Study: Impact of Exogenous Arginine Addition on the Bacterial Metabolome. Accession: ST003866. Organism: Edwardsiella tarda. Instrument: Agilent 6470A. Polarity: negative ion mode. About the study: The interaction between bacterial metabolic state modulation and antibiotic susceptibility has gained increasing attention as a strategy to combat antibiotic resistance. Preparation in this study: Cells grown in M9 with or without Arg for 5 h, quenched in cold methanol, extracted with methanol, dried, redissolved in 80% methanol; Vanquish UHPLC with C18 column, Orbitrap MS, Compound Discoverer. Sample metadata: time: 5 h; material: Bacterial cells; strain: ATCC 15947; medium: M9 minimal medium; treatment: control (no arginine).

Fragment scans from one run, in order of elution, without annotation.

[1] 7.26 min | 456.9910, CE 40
{"peaks": [[89.0458, 21], [213.2042, 19], [219.9811, 78], [220.0069, 43], [330.9804, 27], [340.9853, 27], [356.9985, 26], [396.9883, 52], [416.9879, 33], [436.9996, 36], [456.9935, 100]]}

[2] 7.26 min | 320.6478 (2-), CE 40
{"peaks": [[78.9578, 23], [116.9272, 100], [119.4755, 8], [126.8688, 9], [152.9948, 36], [166.9920, 9], [174.9550, 13], [176.0710, 10], [184.9154, 13], [204.9881, 9], [206.8973, 12], [216.9890, 10], [240.9897, 15], [252.9888, 21], [254.9860, 22], [260.9964, 11], [267.2332, 18], [280.9817, 15], [281.0086, 10], [300.9917, 30], [303.4516, 12], [421.2368, 9]]}

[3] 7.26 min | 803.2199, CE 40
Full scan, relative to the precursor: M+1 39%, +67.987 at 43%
{"peaks": [[78.9580, 9], [112.9843, 52], [167.0101, 18], [179.1758, 7], [248.9612, 7], [295.2639, 100], [363.2528, 9], [463.2841, 18], [464.7655, 7], [505.7939, 8], [531.2729, 36], [599.2532, 8], [655.9844, 7]]}

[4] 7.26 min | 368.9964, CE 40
{"peaks": [[78.9578, 19], [136.9312, 51], [164.9265, 100], [174.9549, 34], [202.8583, 17], [222.1145, 17], [232.9143, 43], [244.9838, 20], [264.9889, 30], [288.9888, 19], [300.1640, 36], [300.2558, 22], [300.9913, 25], [308.9944, 20], [328.9819, 90], [340.9848, 19], [348.9953, 71]]}

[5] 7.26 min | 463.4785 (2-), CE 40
{"peaks": [[78.9577, 7], [110.9839, 7], [167.0104, 10], [185.0209, 3], [295.2640, 100], [296.2669, 4]]}

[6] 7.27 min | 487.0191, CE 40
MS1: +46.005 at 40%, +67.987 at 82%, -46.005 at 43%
{"peaks": [[62.0626, 32], [98.1077, 33], [130.9419, 34], [135.8884, 38], [152.9954, 35], [290.9863, 41], [302.9865, 93], [340.9900, 39], [366.9840, 45], [406.9928, 42], [426.9864, 54], [446.9972, 100], [466.9952, 54]]}

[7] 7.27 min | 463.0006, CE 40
{"peaks": [[78.9577, 10], [110.9839, 8], [167.0104, 10], [185.0207, 3], [295.2640, 100]]}

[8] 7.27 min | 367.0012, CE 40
{"peaks": [[96.9589, 7], [158.8611, 3], [198.9977, 4], [202.9925, 4], [219.0049, 5], [231.1739, 3], [240.9904, 5], [278.9856, 4], [299.1624, 100], [306.9793, 8], [316.9792, 4], [323.8890, 4], [326.9878, 14], [346.9903, 10], [362.7738, 4]]}

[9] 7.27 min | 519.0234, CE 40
{"peaks": [[66.9882, 12], [78.9580, 49], [110.9747, 14], [134.0458, 76], [150.9089, 14], [218.8049, 100], [248.0963, 27], [267.2330, 25], [283.2280, 21], [314.9888, 17], [350.3184, 13], [372.0292, 13], [418.9973, 16], [438.9911, 16], [440.3548, 14], [458.9946, 20], [478.9882, 20], [499.0005, 17]]}

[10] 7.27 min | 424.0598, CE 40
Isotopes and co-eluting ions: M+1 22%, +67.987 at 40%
{"peaks": [[78.9578, 27], [104.8674, 7], [113.1357, 8], [139.0880, 8], [145.0986, 7], [152.9951, 22], [155.9586, 7], [175.1119, 15], [218.2246, 85], [227.2014, 63], [255.2323, 46], [256.2356, 21], [288.0855, 100], [350.3804, 9], [356.0735, 64]]}

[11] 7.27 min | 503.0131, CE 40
{"peaks": [[78.9577, 6], [110.9843, 6], [167.0119, 5], [218.1922, 7], [218.2285, 8], [218.2701, 4], [224.8260, 7], [224.8480, 8], [240.9881, 4], [267.1974, 13], [267.2321, 100], [291.7007, 3], [435.2552, 41], [442.9784, 6], [462.9889, 5], [483.0000, 5]]}

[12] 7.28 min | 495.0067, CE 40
{"peaks": [[69.0871, 5], [78.9576, 15], [81.8903, 5], [112.0305, 4], [112.9842, 14], [152.9951, 9], [217.8948, 56], [267.2031, 5], [267.2314, 30], [279.2308, 11], [285.9356, 5], [290.9486, 11], [297.2070, 11], [297.2429, 100], [298.2468, 25], [302.9883, 5], [346.9383, 10], [414.9821, 6], [434.9885, 8], [474.9881, 6]]}

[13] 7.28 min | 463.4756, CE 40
{"peaks": [[78.9577, 10], [110.9839, 8], [167.0104, 11], [185.0211, 2], [295.2641, 100], [296.2672, 7]]}

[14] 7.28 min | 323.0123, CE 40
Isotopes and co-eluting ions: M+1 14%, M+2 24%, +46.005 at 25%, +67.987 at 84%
{"peaks": [[78.9577, 16], [92.9946, 13], [174.9552, 17], [178.9920, 40], [192.9897, 18], [198.9985, 26], [214.9921, 20], [216.9886, 29], [218.8387, 20], [218.8654, 100], [219.0054, 17], [234.9997, 25], [242.9859, 14], [254.9859, 20], [262.9930, 28], [282.9768, 24], [283.0055, 23], [294.9788, 14], [302.9881, 58]]}

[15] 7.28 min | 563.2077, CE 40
{"peaks": [[78.9577, 93], [99.9244, 24], [110.9840, 14], [112.9843, 34], [115.9194, 23], [116.9270, 22], [133.8940, 11], [152.9947, 15], [167.0096, 12], [178.8833, 29], [179.8910, 39], [193.9065, 42], [194.9152, 16], [196.8942, 31], [222.9600, 16], [227.2011, 28], [290.9478, 32], [338.9866, 19], [364.9792, 14], [373.2073, 13], [519.2232, 21], [563.2088, 100]]}

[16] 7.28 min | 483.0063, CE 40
{"peaks": [[78.9575, 7], [216.1185, 3], [217.8073, 39], [267.2337, 4], [285.2430, 100], [286.2471, 18], [315.2541, 6], [316.9796, 4], [422.9966, 5], [442.9868, 5], [451.3552, 8], [462.9914, 4]]}

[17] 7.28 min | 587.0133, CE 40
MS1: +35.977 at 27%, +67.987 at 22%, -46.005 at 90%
{"peaks": [[50.0437, 19], [54.0263, 19], [78.9580, 65], [111.8954, 22], [150.1070, 20], [152.9952, 85], [217.7602, 51], [217.8040, 100], [217.8407, 26], [227.2015, 43], [350.9866, 23], [402.9823, 28], [547.0028, 21], [587.0184, 60]]}

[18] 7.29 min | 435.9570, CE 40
{"peaks": [[78.9577, 9], [110.9840, 6], [167.0105, 7], [185.0213, 3], [267.1974, 13], [267.2324, 100], [268.2007, 3], [268.2355, 18], [269.2121, 2], [311.9733, 5], [435.9540, 3]]}

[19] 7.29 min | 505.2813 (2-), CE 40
{"peaks": [[78.9576, 26], [152.9950, 41], [164.9255, 22], [174.9543, 28], [219.1308, 70], [232.9141, 10], [253.2175, 74], [267.2322, 100], [269.2111, 96], [336.9909, 12], [340.9843, 27], [360.9884, 16], [376.9797, 16], [380.9898, 12], [385.0001, 14], [424.9868, 11], [437.2284, 69], [444.9904, 12], [464.9832, 20], [484.9919, 37], [487.0224, 23], [505.2854, 28]]}

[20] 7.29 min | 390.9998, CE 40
{"peaks": [[174.9554, 42], [266.9862, 100], [302.9859, 78], [330.9807, 55], [350.9891, 78], [370.9908, 91]]}

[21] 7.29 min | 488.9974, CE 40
{"peaks": [[59.9811, 19], [76.9261, 17], [120.9609, 21], [148.9561, 66], [152.9941, 26], [218.1877, 85], [218.2150, 94], [253.2167, 100], [264.1207, 22], [284.9314, 37], [408.9829, 18], [421.2367, 80], [428.9833, 31], [488.9948, 68]]}

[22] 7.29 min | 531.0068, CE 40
{"peaks": [[78.9578, 10], [110.9839, 8], [167.0105, 11], [185.0205, 2], [295.2640, 100], [463.2827, 68]]}

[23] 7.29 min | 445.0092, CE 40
{"peaks": [[97.1005, 37], [104.9528, 71], [112.9846, 53], [202.7771, 37], [224.8398, 54], [240.9275, 57], [284.9739, 44], [346.1372, 34], [364.9858, 57], [384.9812, 41], [404.9825, 54], [424.9980, 100]]}

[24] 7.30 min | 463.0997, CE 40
{"peaks": [[78.9578, 9], [110.9839, 8], [167.0104, 11], [185.0207, 2], [217.8190, 3], [295.2640, 100], [296.2668, 2]]}

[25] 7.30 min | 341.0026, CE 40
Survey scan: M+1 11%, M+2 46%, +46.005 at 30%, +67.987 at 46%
{"peaks": [[90.9343, 21], [96.9585, 100], [98.9549, 31], [164.0968, 19], [199.0065, 36], [216.9888, 65], [236.9950, 51], [252.9892, 67], [254.9869, 37], [257.0048, 32], [272.0494, 20], [272.9945, 40], [280.9839, 25], [290.9888, 35], [300.9919, 84], [320.9934, 43], [336.7581, 19]]}

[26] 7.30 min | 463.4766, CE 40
{"peaks": [[78.9578, 11], [110.9839, 8], [167.0104, 10], [185.0212, 3], [295.2640, 100], [296.2671, 5]]}

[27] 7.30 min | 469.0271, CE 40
{"peaks": [[63.9863, 26], [78.9578, 60], [112.9843, 59], [264.9888, 43], [271.2262, 83], [352.9833, 36], [380.9815, 36], [408.9923, 50], [428.9804, 82], [448.9924, 100]]}

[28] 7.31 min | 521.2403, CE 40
{"peaks": [[78.9578, 8], [110.9837, 4], [112.9843, 100], [167.0103, 6], [180.9725, 12], [221.9665, 7], [248.9599, 37], [295.2636, 62], [316.9477, 12], [460.9912, 2], [463.2819, 20], [521.2398, 23]]}

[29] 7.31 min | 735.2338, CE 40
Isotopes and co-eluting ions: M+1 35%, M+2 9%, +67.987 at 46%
{"peaks": [[78.9578, 12], [110.9845, 8], [112.9843, 43], [167.0105, 18], [185.0214, 4], [209.0462, 3], [234.9973, 4], [295.2637, 100], [295.2998, 6], [363.2577, 4], [383.2111, 4], [463.2789, 28], [531.2694, 48], [558.6736, 4], [599.2584, 5]]}

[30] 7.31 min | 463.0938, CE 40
{"peaks": [[78.9577, 10], [110.9840, 8], [167.0104, 10], [185.0208, 2], [295.2640, 100], [296.2668, 2]]}
